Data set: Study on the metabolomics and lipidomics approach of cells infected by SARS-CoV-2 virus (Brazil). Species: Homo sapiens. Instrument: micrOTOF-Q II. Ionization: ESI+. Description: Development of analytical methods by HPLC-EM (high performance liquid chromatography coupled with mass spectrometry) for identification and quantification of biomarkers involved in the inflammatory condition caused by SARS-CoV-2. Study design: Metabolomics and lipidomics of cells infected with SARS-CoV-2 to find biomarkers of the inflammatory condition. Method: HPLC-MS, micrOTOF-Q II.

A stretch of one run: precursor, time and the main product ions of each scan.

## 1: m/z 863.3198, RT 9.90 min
104.1030:999 184.0720:142 264.2485:108 265.2822:116 275.0306:108 313.2697:88 317.2069:88 371.0894:183 392.0029:98 460.2235:103 465.2001:95 479.3311:95 481.8328:106 496.3315:470 497.3433:341 504.5012:85 518.3188:356 518.8854:111 520.3638:85 520.5137:188 522.5141:328 529.0695:116 539.5248:98 603.9889:103 659.1549:111 717.3903:98 845.6282:98 846.6239:181

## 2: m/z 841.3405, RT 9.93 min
104.1100:175 105.1107:42 109.1046:34 301.1367:27 324.0859:29 334.3169:33 340.2805:33 381.9858:29 385.9957:27 434.2142:36 459.2354:48 459.4468:30 478.3334:187 479.3368:114 480.3177:48 496.3383:999 497.3383:762 497.5107:52 498.3492:151 518.3265:62 519.3336:47 529.0789:46 534.3001:71 546.3528:28 565.0436:26 643.2441:27 746.1611:25 824.5405:30

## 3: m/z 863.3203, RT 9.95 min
104.1021:591 264.2719:392 265.2813:496 285.1056:336 313.2746:496 372.1835:344 407.9423:320 419.0472:320 424.3364:320 459.2330:647 460.2142:328 496.3292:496 497.3441:967 503.5167:416 518.3250:607 519.3087:512 520.5037:496 521.5078:999 522.3459:616 534.2896:384 535.3058:320 538.5132:536 540.5298:408 541.5275:384 546.9401:456 845.6083:567 845.7772:320 846.6136:943

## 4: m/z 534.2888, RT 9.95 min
95.0821:141 97.0668:124 104.1011:999 111.0493:168 146.0778:83 277.2342:97 281.1913:86 313.0629:105 322.2475:91 330.2065:163 340.9839:119 346.0163:124 346.1389:138 346.9664:97 347.1412:99 357.2652:163 365.9793:99 375.2354:83 377.1570:108 389.2799:86 400.3033:102 405.9457:127 422.1966:86 427.9215:102 475.2147:403 476.2611:88 532.3997:91 534.2903:521

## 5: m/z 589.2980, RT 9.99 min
103.0332:69 272.0224:68 273.9561:62 297.1147:72 299.1329:196 301.1443:305 301.9742:72 303.1738:97 330.1578:86 332.1794:145 333.1830:92 343.1615:91 344.1860:107 346.1879:288 348.1860:78 376.1765:68 390.0314:89 404.1789:169 405.2081:116 406.2020:125 407.2074:94 421.2708:72 432.2850:75 464.2189:696 465.2336:380 466.2179:63 569.8626:68 589.2948:999

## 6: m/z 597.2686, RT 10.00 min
109.1000:48 213.9968:50 230.1623:42 268.1148:48 269.1409:50 278.3142:44 283.1352:45 285.1555:91 297.1223:183 299.1415:55 311.1401:97 313.1507:194 314.1545:115 320.2629:64 339.2796:48 341.1486:41 351.3109:44 401.1738:43 401.3380:51 447.9324:43 464.2777:302 493.1611:45 532.3041:45 561.1094:41 566.2364:43 569.2955:41 595.3716:57 597.2711:999

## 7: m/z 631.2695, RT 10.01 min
299.1363:653 301.1173:374 303.1245:210 313.1487:999 315.1239:643 316.1196:433 317.1559:248 327.1456:269 330.1540:314 344.1658:262 372.1764:210 414.2981:265 435.1709:230 463.2216:311 464.1917:318 476.2219:360 477.2220:241 490.1870:220 492.1970:328 493.2082:398 494.2239:716 533.9855:189 539.2071:199 596.2562:989 597.2846:437 611.2202:206 613.2726:713 614.2676:444

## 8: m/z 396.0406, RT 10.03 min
112.0989:195 259.1251:140 291.2495:212 296.3164:167 302.0077:179 314.9835:61 323.0998:218 337.1377:240 346.0094:999 348.9819:95 350.0846:61 351.3067:179 356.8267:61 357.2101:190 364.9481:151 379.2944:184 380.4057:117 394.1572:100 394.3213:184

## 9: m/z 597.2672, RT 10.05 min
104.1009:42 123.1066:45 297.1193:122 311.1384:88 312.1310:95 313.1589:241 314.1610:49 343.9955:44 345.1937:61 353.9727:44 364.2052:44 366.1855:42 417.3142:45 419.3008:44 433.1546:73 434.1463:60 436.2037:46 451.1894:49 461.9406:42 464.2798:291 465.2642:135 467.2168:53 469.4580:49 485.9947:53 513.2797:45 537.0563:47 583.5584:48 597.2684:999

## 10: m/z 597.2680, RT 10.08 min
108.0415:26 255.0929:25 255.1880:35 257.1218:28 271.1353:56 297.1208:137 298.1206:29 311.1427:148 312.1390:59 313.1546:581 314.1612:48 315.1298:47 328.1485:30 333.9037:29 344.1614:38 377.1688:26 436.1856:42 440.0048:40 461.1822:41 464.2887:88 465.2788:55 470.2515:29 473.4074:26 482.2818:32 492.5310:26 563.2302:38 594.3385:29 597.2667:999

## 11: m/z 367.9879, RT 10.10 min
105.0810:283 109.1021:256 112.9225:146 117.0677:159 121.1039:164 125.1394:128 135.1148:133 172.1867:155 238.8902:75 264.7951:88 264.9825:796 266.1290:71 278.2128:172 280.0111:283 281.0173:212 282.1018:177 283.8291:75 296.2361:155 300.2003:88 309.1486:146 322.0115:141 323.9962:999 324.3100:150 324.9973:248 328.1848:234 330.2438:159 332.1398:141 345.2148:159

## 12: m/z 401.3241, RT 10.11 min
95.0752:190 100.1091:155 107.0838:148 109.1091:123 113.0859:179 115.1155:141 123.1048:179 125.1025:239 126.0072:179 135.9122:127 277.2090:890 278.2140:151 285.0672:116 295.2258:999 296.2318:366 299.9428:148 302.0157:208 303.0155:172 324.0093:317 336.2499:141 339.9593:162 344.0123:134 346.0064:144 365.3068:489 366.3442:130 377.8955:141 384.3293:137 386.2837:113

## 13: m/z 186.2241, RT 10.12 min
128.1411:252 130.1572:999 131.0960:21 131.1589:112 132.0923:64 186.2252:380

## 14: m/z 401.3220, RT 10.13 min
91.0509:224 95.0779:168 96.0821:108 97.0788:142 103.0470:160 105.0740:160 107.0821:127 108.1127:153 113.0924:175 123.0794:134 126.0115:130 259.1962:406 260.1432:108 277.2151:999 278.2303:157 293.1074:112 295.2259:790 302.0100:119 302.1029:101 325.0906:149 339.9146:142 339.9776:153 341.9702:157 345.7702:104 345.9821:183 357.0757:168 365.3212:462 367.9940:145

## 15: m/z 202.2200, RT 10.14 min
100.1100:322 102.9474:31 121.0954:40 128.1383:101 142.1606:999 143.1564:139 145.1831:26

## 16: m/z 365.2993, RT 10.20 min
93.0645:53 97.0679:129 100.9546:86 111.0839:63 112.0970:228 116.9481:86 128.9812:57 130.9901:46 157.9913:52 214.0150:53 258.0235:233 259.0323:56 264.9881:186 280.0159:47 297.1048:51 302.0239:999 303.0181:262 304.0191:70 316.1420:67 324.0105:52 328.1402:58 329.2873:58 331.2728:99 332.1274:60 346.0074:738 346.9964:249 348.0296:101 349.3019:51

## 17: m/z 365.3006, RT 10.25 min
97.0701:113 99.0900:132 102.9595:41 106.0488:38 107.0837:38 111.0884:346 112.0970:214 113.1111:63 119.0971:54 145.9836:51 258.0305:195 259.0211:114 264.9929:145 271.0946:42 280.0065:45 296.1184:40 299.1483:55 302.0219:999 303.0292:187 304.0195:71 304.0928:52 305.0219:42 313.2328:43 323.9945:66 331.2612:40 346.0114:604 347.0053:150 348.0082:56

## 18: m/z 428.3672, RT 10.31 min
95.0819:291 99.0352:283 119.0881:275 123.1072:283 137.0435:228 279.2435:275 314.1794:386 323.9932:244 335.2362:212 358.1349:204 369.3061:999 370.2896:204 378.2518:157 387.2807:621 388.2831:110 396.2505:197 413.2153:283 426.2218:110 426.3590:692 426.4913:126

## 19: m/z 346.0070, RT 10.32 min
91.9464:38 95.0557:104 96.9615:30 97.0714:414 98.0803:57 99.0875:66 100.0849:46 100.9528:39 106.0640:38 109.0995:38 111.0912:119 112.0989:475 113.0973:35 113.9670:35 114.9714:73 116.9719:33 131.9874:36 157.0026:32 258.0358:172 285.0471:35 286.9974:43 297.1279:58 302.0209:999 303.0239:94 303.1383:30 329.2911:30 344.2897:43 346.0071:99

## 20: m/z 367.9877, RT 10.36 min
95.0793:161 96.0781:143 97.0934:89 103.0694:87 107.0783:245 108.0548:121 108.8811:111 109.1064:92 110.1374:129 120.0836:94 121.0323:87 123.1104:111 133.1111:92 147.1250:87 264.9998:314 266.9742:109 273.2513:126 280.0193:208 281.9852:287 307.2502:114 323.9934:999 324.2013:99 325.3165:89 327.3140:106 329.1541:139 332.1516:94 333.2658:114 366.1329:104

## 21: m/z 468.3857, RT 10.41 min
95.0772:123 106.0757:143 119.0794:143 137.0676:116 155.1486:139 263.1806:113 267.9855:133 279.0139:113 283.1749:999 294.1955:146 301.2541:116 314.1698:116 323.9852:183 363.2969:123 368.3469:166 371.1492:120 383.3281:133 389.9759:292 413.3369:176 414.2960:269 415.3533:139 425.2055:378 429.3358:133 431.3171:129 449.3686:239 466.1999:166 466.3433:143 466.5322:123

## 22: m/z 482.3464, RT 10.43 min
98.9818:87 99.0437:93 104.1052:999 105.0768:74 107.0832:190 118.1475:69 124.9996:126 126.0995:86 135.1133:69 171.1352:72 283.1661:109 291.1939:89 310.2965:84 323.2082:79 329.3028:81 341.3073:651 342.2910:93 374.0918:72 401.3367:148 406.3215:76 411.3249:119 413.3425:71 421.3410:82 428.3141:69 429.3351:279 434.2189:71 445.3091:126 465.3668:74

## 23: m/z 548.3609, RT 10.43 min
103.0486:51 104.1032:304 105.0766:54 132.0615:44 184.0862:47 256.2138:47 277.2156:43 292.2283:44 298.3390:47 324.0099:77 335.3281:42 345.0001:41 345.9985:121 367.9945:70 399.3042:42 410.2666:43 414.3001:421 415.3034:246 427.1883:42 430.2758:49 432.2996:105 433.3135:69 450.2805:50 495.1692:43 509.9153:42 528.9097:41 530.3561:103 548.3639:999

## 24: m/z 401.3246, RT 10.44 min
109.0676:133 110.9997:366 116.9825:114 129.0130:252 154.0065:195 156.9981:262 260.0660:133 273.0806:171 277.2419:304 278.2089:162 280.0049:262 294.2461:238 295.2303:461 296.2404:166 297.9677:176 302.0166:999 307.2719:200 311.0205:195 311.2765:219 323.9987:323 335.2783:105 339.9566:152 346.0094:752 365.2946:143 366.3403:124 383.2885:133 385.2199:138 399.2780:181

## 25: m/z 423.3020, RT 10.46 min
100.0882:38 112.0933:39 113.1201:30 133.1147:47 196.8963:21 257.2324:44 260.0443:20 293.2555:27 300.0085:46 301.0264:20 317.3121:23 337.1756:53 341.2903:8 343.2736:50 347.2752:45 349.2712:21 364.1546:29 365.1824:304 369.1696:37 369.2721:16 377.9397:44 405.2175:13 407.3304:66 408.3523:39 420.7624:13 421.1017:13 421.3000:14 423.3022:999

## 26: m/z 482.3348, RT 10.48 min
99.0800:90 104.1028:559 107.0838:75 111.0740:87 125.0194:99 129.0724:83 184.0636:73 267.1981:73 283.1652:132 285.1598:90 289.2495:92 311.3286:75 323.9817:75 341.3065:999 342.3160:200 351.2220:73 375.1666:76 401.3417:78 403.3610:75 405.3145:94 411.3272:87 413.3198:90 429.3300:323 431.3506:80 447.3528:153 463.3255:76 464.2972:78 466.3515:83

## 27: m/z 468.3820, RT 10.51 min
91.0443:176 93.1078:153 95.0882:176 107.0956:148 133.1023:416 177.1039:222 272.0781:153 283.1693:999 284.1775:208 300.1870:157 311.2811:171 314.0132:157 324.0052:222 345.0360:176 383.3250:236 385.1769:204 386.1783:180 387.1408:227 389.3310:185 389.9863:708 413.2846:185 414.3099:208 430.3363:278 431.3464:296 451.3611:749 452.3825:310 466.2842:185 466.5300:550

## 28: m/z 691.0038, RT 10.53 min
112.1157:257 134.9640:293 158.0179:257 161.0738:347 177.9147:221 259.1596:353 283.2509:221 302.0141:359 321.2532:239 323.6974:221 325.9945:269 339.1614:227 342.0141:239 346.0237:999 347.0160:550 363.1525:287 366.2865:221 394.2735:251 407.2737:245 424.3246:245 440.0173:227 500.2931:233 582.4491:251 646.4291:251 647.0337:281 648.2854:233 688.5330:592 689.4486:413

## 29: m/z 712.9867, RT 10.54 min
95.0734:381 102.0526:391 174.0501:577 296.2545:453 297.1098:505 301.0003:628 309.1764:433 342.0548:494 361.9705:453 385.1881:371 389.9736:639 412.8976:443 414.0784:381 420.1046:360 427.2435:391 439.9895:999 457.9721:412 505.4931:402 564.9986:381 583.4030:515 602.9234:412 607.9861:371 625.0624:649 655.0645:371 668.9671:968 692.9995:371 697.4237:371 711.4136:494

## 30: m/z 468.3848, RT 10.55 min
89.0327:337 105.0646:261 135.1121:286 271.1849:235 277.2009:235 283.1680:999 291.2277:248 313.2638:414 315.2471:254 323.9909:299 363.2837:343 368.3448:407 369.0002:242 384.2966:235 385.1571:267 389.9754:872 390.3505:324 407.9846:280 411.8545:305 413.3196:592 414.2935:617 415.3607:509 417.3260:299 431.3508:592 448.3363:248 450.3310:280 451.3628:897 451.5307:254

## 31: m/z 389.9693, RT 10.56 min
95.0319:236 111.0637:169 112.9323:203 121.0297:241 124.0895:164 129.0527:203 149.0313:319 254.2046:169 271.0798:179 273.0977:159 282.2193:193 291.9771:434 292.9708:188 298.1860:212 301.9978:613 311.3258:188 327.3442:169 344.3050:150 344.9591:314 345.9857:999 346.9932:352 349.0313:193 350.3411:154 355.2809:212 369.1694:159 372.0109:193 388.3976:150 389.9649:430

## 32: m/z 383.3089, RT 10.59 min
95.0792:148 109.1049:181 110.0551:130 111.0820:126 112.1015:170 113.1037:137 114.0832:155 262.9867:133 264.9837:181 278.2290:100 280.0018:144 281.9922:126 288.2071:144 295.2142:137 295.9935:130 302.0186:333 303.0042:155 304.0152:118 314.0883:107 318.1172:159 319.2752:115 324.0021:999 324.9998:159 345.2024:166 346.0128:204 359.8081:111 367.3339:192 367.9723:122

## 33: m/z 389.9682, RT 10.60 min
104.9910:210 105.0954:143 109.0373:118 126.0089:266 146.0228:143 149.0185:205 203.8307:108 271.9689:205 273.9505:220 275.2103:225 279.0235:138 291.9786:282 292.9505:143 293.1867:149 300.0090:108 301.9956:297 302.1140:108 318.2921:138 321.9897:123 337.2319:200 345.9800:999 346.9766:277 348.0011:210 355.1266:138 364.0003:123 373.1761:184 388.2880:599 389.9723:533

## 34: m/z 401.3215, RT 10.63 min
93.0619:71 95.0831:201 97.0627:103 105.0632:71 107.0779:114 111.0090:229 117.0654:92 120.0728:69 121.0952:132 124.1096:91 183.1309:82 260.2111:96 277.2107:961 281.2361:84 295.2254:999 296.2203:181 302.0231:133 312.2110:69 332.2329:76 339.9724:85 340.2978:96 345.9976:132 347.2982:117 348.2821:69 358.6582:91 363.2101:73 365.3048:715 383.2977:121

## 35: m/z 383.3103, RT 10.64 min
99.0885:164 101.0704:277 112.1230:316 125.1158:231 129.0513:237 155.2024:186 258.0238:282 263.1610:203 264.9670:203 277.2179:384 278.2235:327 280.0117:288 295.2268:418 296.9809:181 302.0096:367 303.0229:209 322.0004:226 324.0051:999 324.9799:152 337.2366:265 339.9915:209 340.9643:226 345.2784:209 346.0263:339 363.3144:220 365.2919:243 365.4065:248 381.3034:508

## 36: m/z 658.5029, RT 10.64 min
93.0665:35 105.0631:47 130.0496:41 137.1241:36 278.2276:35 294.9933:39 302.0208:53 302.2225:51 308.2840:91 315.1033:47 345.9991:87 355.9926:36 367.9784:64 371.2478:75 373.0942:37 377.2540:69 383.1936:38 415.2541:37 428.7989:36 435.2708:41 441.2854:67 449.3376:35 459.2772:999 460.2758:200 461.2901:40 488.3328:39 641.4991:53 658.4991:614

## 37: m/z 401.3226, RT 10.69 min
91.0458:204 93.0697:256 97.0965:135 107.0776:114 109.0910:100 111.0791:111 113.0919:177 125.9843:122 142.1628:127 149.0870:106 159.1083:111 183.1258:114 185.0760:111 277.2183:811 278.2159:674 283.2561:108 295.2326:999 296.2310:312 302.0064:185 324.0599:166 346.0018:174 347.2811:209 365.3062:663 366.3020:100 381.9685:130 383.3305:214 385.3307:103 386.2872:140

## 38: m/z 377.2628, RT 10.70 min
95.0796:26 98.0532:40 109.1073:28 114.9647:22 249.1073:22 274.9784:28 276.7668:12 277.1903:21 288.8637:5 300.2258:27 300.9280:6 301.7673:18 308.2049:28 317.7188:12 323.2308:22 333.6833:14 341.9628:28 343.0163:24 344.0472:12 361.2773:11 363.3177:32 375.3156:30 375.4317:10 377.2644:999

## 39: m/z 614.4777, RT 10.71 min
52.9278:38 98.0708:45 283.1799:42 295.0432:31 327.2039:105 333.1295:35 337.2689:45 339.2922:31 397.2552:53 415.2487:999 416.2516:199 416.3727:39 417.2636:121 430.1498:32 448.0526:42 448.2221:32 451.3365:37 464.2602:38 467.2290:69 475.2449:33 485.3122:33 487.3376:38 523.3714:34 570.2752:36 579.3398:32 597.4596:96 598.4181:56 614.4778:685

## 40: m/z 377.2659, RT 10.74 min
97.9536:26 108.9449:38 111.1195:38 133.0205:46 195.2384:41 277.2083:40 279.1053:53 299.9344:12 314.2540:32 319.1295:17 327.9515:12 330.8528:16 334.1391:38 335.7478:14 341.9927:31 343.2020:31 348.2224:43 362.0757:52 375.2602:55 377.2625:999

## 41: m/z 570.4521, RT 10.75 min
102.0983:41 107.0985:47 109.1179:51 111.0323:50 121.0905:48 126.0173:43 133.0811:94 135.0797:36 283.1814:93 287.2603:36 294.1157:43 301.2004:36 305.0364:41 311.2903:49 312.2543:36 327.1989:118 368.0213:41 368.3693:64 371.2293:999 371.3748:37 372.2228:225 373.2319:36 373.3221:49 471.2785:34 511.3130:36 536.4056:49 567.3831:36 570.4532:170

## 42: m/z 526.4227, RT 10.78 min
95.0476:39 133.0942:66 146.1803:44 148.1176:40 283.1709:127 291.9589:40 303.2250:108 326.3401:44 327.2006:999 327.3282:61 328.2116:55 337.2644:100 346.0095:61 359.2931:42 363.2986:44 389.9682:166 390.9849:99 410.3596:38 412.2728:54 421.2931:39 431.3542:37 457.3552:75 473.3736:68 507.3907:43 509.4071:117 523.6119:102 524.3562:77 524.6053:105

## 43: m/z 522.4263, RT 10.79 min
91.0462:657 102.0667:539 121.0998:671 125.0421:513 145.1180:683 277.0112:513 286.9615:552 295.1059:539 298.3342:513 299.0480:565 305.2520:657 322.1534:697 333.2435:526 346.0211:789 361.1954:539 367.9960:539 419.3238:513 432.9529:539 438.3374:671 440.6898:526 458.2779:578 469.3571:500 471.3550:500 487.3155:631 503.3015:999 504.2825:802 505.3409:500 520.3965:513

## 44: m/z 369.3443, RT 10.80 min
95.0809:267 105.0658:615 107.0848:267 108.0914:199 109.1040:252 111.0347:160 112.9206:142 115.0512:128 117.0588:245 118.0261:188 119.0834:803 123.1057:192 129.0480:135 133.1077:267 135.1143:139 159.1293:114 193.2043:203 255.9929:139 258.2242:100 259.2168:128 265.9898:178 280.0280:117 280.9993:121 287.2773:178 304.2603:131 305.2625:131 323.9948:999 367.1544:181

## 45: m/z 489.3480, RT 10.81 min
121.0631:34 124.1080:21 172.0856:31 253.2752:26 263.2427:37 281.2422:23 301.1706:29 317.2076:37 318.1983:29 336.2382:23 361.3063:27 373.3123:30 375.2410:26 415.2477:31 420.3427:22 429.1524:22 433.3753:29 434.3542:34 446.3036:57 469.3295:23 470.3495:22 471.2696:24 472.4065:29 473.3672:38 474.4347:24 475.9099:20 487.3436:478 489.3512:999

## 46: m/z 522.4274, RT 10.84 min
100.9867:593 104.0991:779 112.0937:677 124.9979:813 286.1638:593 297.2491:661 298.3528:559 302.9920:593 327.2062:881 333.2091:779 346.0110:610 387.9721:898 388.2361:694 390.9806:576 397.9688:593 404.2961:677 415.2533:728 415.9604:745 433.0126:762 464.3175:576 469.2959:576 470.3477:677 475.3472:762 491.3613:813 503.3296:847 504.3006:661 506.4535:626 520.3388:999

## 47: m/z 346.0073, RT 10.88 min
97.0701:614 98.0896:307 99.0873:248 100.9585:147 101.0538:196 104.0746:108 109.0597:144 111.0908:542 112.1031:500 114.9322:98 115.9779:131 119.9662:166 135.1120:95 142.9866:131 171.0181:95 195.1070:62 257.8916:55 258.0332:238 259.0432:88 260.0715:46 302.0128:999 303.0186:134 304.1603:42 306.1351:104 309.1738:140 329.1494:78 329.2186:88 344.2526:88

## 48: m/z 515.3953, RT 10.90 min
93.0660:139 121.0966:139 143.0247:338 192.0202:110 262.1372:127 281.2448:114 284.1158:149 297.0555:123 299.2505:130 318.2133:114 328.2256:127 331.1608:221 333.9579:159 346.0075:419 440.3368:117 440.7754:139 451.3897:133 457.3388:120 458.3200:117 459.3340:139 460.3758:123 475.3240:214 477.2957:120 482.3848:123 496.3977:114 497.3753:139 513.2084:195 513.3538:999

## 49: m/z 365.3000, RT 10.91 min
97.0778:133 99.0864:38 99.9829:106 109.0580:125 112.0880:125 132.9829:106 137.0438:79 169.7925:62 186.0357:114 257.7374:43 258.0253:330 259.0368:46 261.0981:79 276.1975:130 280.0085:65 283.1806:144 302.0154:999 303.0359:97 305.2131:65 318.9503:41 323.9901:133 328.2719:70 329.2470:73 331.9412:57 333.2005:65 346.0121:655 346.9978:217 347.2061:46

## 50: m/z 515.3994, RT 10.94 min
95.0791:98 107.0871:114 109.0940:114 113.9609:101 121.0978:134 143.0051:112 267.1395:109 282.2508:92 288.1750:95 299.1241:123 302.0161:226 327.2015:187 346.0045:268 359.3643:95 369.2437:101 401.3006:92 404.2676:114 454.0733:117 455.2861:120 457.3330:218 463.3551:112 467.3277:98 475.8336:103 479.3722:98 500.1081:114 500.3081:123 513.3669:999 513.5148:98

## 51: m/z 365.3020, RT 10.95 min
97.0716:148 99.0829:155 112.0983:538 113.0952:39 117.0072:148 130.9576:109 133.0077:74 183.2133:32 210.1517:141 258.0252:215 262.9875:109 263.0534:165 277.0369:46 302.0178:999 302.2878:42 303.0254:327 303.8775:32 312.1448:113 322.0024:130 323.9958:341 324.8038:46 343.3772:67 346.0071:823 347.0152:380 347.9756:60 363.0018:25 363.7047:28
